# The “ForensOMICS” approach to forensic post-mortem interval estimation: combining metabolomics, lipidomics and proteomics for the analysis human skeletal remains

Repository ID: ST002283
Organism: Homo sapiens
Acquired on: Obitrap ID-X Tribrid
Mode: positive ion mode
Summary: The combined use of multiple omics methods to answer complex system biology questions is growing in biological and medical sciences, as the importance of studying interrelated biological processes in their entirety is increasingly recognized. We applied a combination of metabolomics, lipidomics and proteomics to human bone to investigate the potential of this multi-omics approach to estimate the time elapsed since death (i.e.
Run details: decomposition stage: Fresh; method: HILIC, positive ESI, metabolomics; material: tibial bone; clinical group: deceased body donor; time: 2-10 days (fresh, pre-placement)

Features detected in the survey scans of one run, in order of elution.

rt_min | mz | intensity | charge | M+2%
6.45 | 354.177 | 1.7e5 | - | -
6.45 | 508.993 | 1.5e5 | - | -
6.45 | 538.344 | 1.5e5 | 3 | -
6.45 | 349.183 | 1.4e5 | - | -
6.45 | 740.462 | 1.4e5 | - | -
6.45 | 776.486 | 1.2e5 | - | -
6.45 | 401.262 | 1.2e5 | - | -
6.45 | 929.575 | 1.1e5 | - | -
6.45 | 305.156 | 1.1e5 | - | -
6.45 | 820.511 | 1.0e5 | - | -
6.45 | 254.113 | 9.8e4 | - | -
6.45 | 690.995 | 9.8e4 | - | -
6.45 | 837.088 | 9.3e4 | - | -
6.45 | 471.255 | 9.2e4 | - | -
6.45 | 240.180 | 9.0e4 | - | -
6.45 | 139.123 | 8.8e4 | - | -
6.45 | 595.319 | 8.0e4 | - | -
6.45 | 337.186 | 7.3e4 | - | -
6.45 | 695.509 | 7.2e4 | - | -
6.45 | 717.522 | 7.0e4 | - | -
6.45 | 379.249 | 6.6e4 | - | -
6.45 | 967.662 | 6.5e4 | - | -
6.45 | 598.084 | 6.4e4 | - | -
6.45 | 504.337 | 6.2e4 | - | -
6.45 | 394.169 | 5.9e4 | - | -
6.46 | 328.161 | 2.1e5 | 1 | -
6.47 | 260.135 | 6.7e4 | - | -
6.48 | 373.219 | 6.4e4 | - | -
6.49 | 126.054 | 3.0e5 | - | -
6.49 | 350.143 | 1.8e5 | - | -
6.49 | 143.081 | 9.6e4 | - | -
6.50 | 420.187 | 6.6e4 | - | -
6.50 | 254.160 | 6.5e4 | - | -
6.51 | 187.118 | 7.9e4 | - | -
6.52 | 515.210 | 2.1e5 | 1 | -
6.53 | 134.071 | 1.8e5 | - | -
6.53 | 464.299 | 1.1e5 | - | -
6.54 | 168.113 | 4.1e5 | - | -
6.54 | 552.351 | 3.7e5 | 3 | -
6.54 | 709.946 | 2.9e5 | 2 | -
6.54 | 775.985 | 2.8e5 | - | -
6.54 | 841.522 | 2.7e5 | 2 | -
6.54 | 797.998 | 2.5e5 | - | -
6.54 | 508.659 | 2.4e5 | - | -
6.54 | 621.893 | 2.4e5 | 2 | -
6.54 | 696.436 | 2.1e5 | - | -
6.54 | 611.052 | 1.9e5 | 3 | -
6.54 | 688.434 | 1.7e5 | - | -
6.54 | 152.093 | 1.7e5 | - | -
6.54 | 885.548 | 1.5e5 | 2 | -
6.54 | 477.309 | 1.4e5 | - | -
6.54 | 655.413 | 1.4e5 | - | -
6.54 | 192.138 | 1.3e5 | - | -
6.54 | 169.108 | 1.3e5 | - | -
6.54 | 907.561 | 1.1e5 | 2 | -
6.54 | 596.508 | 1.1e5 | - | -
6.54 | 371.227 | 1.1e5 | - | -
6.54 | 498.266 | 1.0e5 | - | -
6.54 | 437.235 | 1.0e5 | - | -
6.54 | 670.088 | 9.9e4 | - | -
6.54 | 504.337 | 9.8e4 | - | -
6.54 | 511.828 | 9.7e4 | - | -
6.54 | 393.209 | 9.4e4 | - | -
6.54 | 866.096 | 9.2e4 | - | -
6.54 | 864.536 | 7.8e4 | - | -
6.54 | 342.177 | 7.4e4 | - | -
6.54 | 597.380 | 7.3e4 | - | -
6.54 | 440.213 | 7.1e4 | - | -
6.54 | 349.183 | 7.0e4 | - | -
6.54 | 538.286 | 6.5e4 | - | -
6.54 | 298.139 | 6.5e4 | - | -
6.54 | 582.704 | 6.5e4 | - | -
6.54 | 494.652 | 6.4e4 | - | -
6.54 | 892.540 | 6.2e4 | - | -
6.54 | 760.462 | 6.0e4 | - | -
6.54 | 684.429 | 5.9e4 | - | -
6.55 | 173.459 | 2.1e5 | - | -
6.55 | 537.192 | 6.0e4 | - | -
6.58 | 229.154 | 3.1e5 | - | -
6.60 | 611.721 | 9.8e4 | - | -
6.60 | 215.150 | 7.0e4 | - | -
6.61 | 228.170 | 6.6e4 | - | -
6.61 | 512.821 | 2.6e5 | 1 | -
6.61 | 156.076 | 1.7e5 | - | -
6.61 | 563.402 | 1.6e5 | - | -
6.61 | 640.403 | 1.5e5 | - | -
6.61 | 625.728 | 1.5e5 | 3 | -
6.61 | 386.203 | 1.5e5 | - | -
6.61 | 341.182 | 1.3e5 | - | -
6.61 | 328.197 | 9.9e4 | - | -
6.61 | 655.078 | 9.3e4 | - | -
6.61 | 930.076 | 8.5e4 | - | -
6.61 | 553.354 | 8.0e4 | - | -
6.61 | 569.305 | 6.4e4 | - | -
6.61 | 258.181 | 6.2e4 | - | -
6.61 | 142.097 | 6.1e4 | - | -
6.61 | 488.822 | 6.0e4 | - | -
6.62 | 651.120 | 6.2e4 | - | -
6.64 | 128.082 | 1.7e5 | - | -
6.64 | 372.188 | 6.7e4 | - | -
